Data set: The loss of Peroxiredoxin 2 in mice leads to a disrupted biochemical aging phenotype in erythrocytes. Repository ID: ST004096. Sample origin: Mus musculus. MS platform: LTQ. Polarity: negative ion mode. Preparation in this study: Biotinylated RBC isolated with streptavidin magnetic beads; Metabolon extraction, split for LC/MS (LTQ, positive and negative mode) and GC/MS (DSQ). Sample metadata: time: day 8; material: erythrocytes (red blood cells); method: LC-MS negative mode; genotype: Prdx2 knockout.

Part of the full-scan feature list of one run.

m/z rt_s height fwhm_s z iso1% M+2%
451.2 292 1.4e3 4 - - -
623.7 292 1.4e3 7 - - -
495.3 292 1.3e3 14 - - -
602.5 292 1.3e3 3 - - -
478.4 292 2.4e3 4 - - -
336.5 292 2.1e3 5 - - -
556.3 292 1.9e3 9 - - -
500.5 292 1.9e3 5 - - -
475.9 292 1.8e3 3 - - -
389.2 292 1.6e3 6 - - -
368.4 292 1.5e3 3 - - -
228.3 293 7.2e3 4 - - -
516.2 293 5.0e3 2 1 35 -
326.4 293 4.6e3 6 - - -
428.7 293 2.7e3 3 - - -
365.2 293 2.5e3 8 - - -
410.8 293 2.1e3 6 - - -
668.8 293 1.8e3 3 - - -
400.3 293 1.8e3 4 - - -
444.7 293 1.7e3 8 - - -
792.1 293 1.3e3 3 - - -
370.5 293 2.9e3 4 - - -
393.4 293 2.0e3 4 - - -
407.9 293 1.7e3 5 - - -
464.1 293 1.3e3 6 - - -
329.1 293 4.0e3 4 - - -
386.9 293 3.0e3 3 - - -
502.1 293 2.9e3 2 - - -
477.3 293 2.5e3 2 - - -
352.3 293 2.5e3 2 - - -
394.5 293 2.0e3 4 - - -
520.7 293 1.9e3 3 - - -
450.7 293 1.8e3 4 - - -
546.6 293 1.8e3 3 - - -
595.3 293 1.7e3 6 - - -
401.7 293 1.5e3 3 - - -
430.0 293 1.5e3 2 - - -
858.2 293 1.4e3 2 - - -
684.9 294 3.1e3 1 - - -
490.8 294 2.7e3 3 - - -
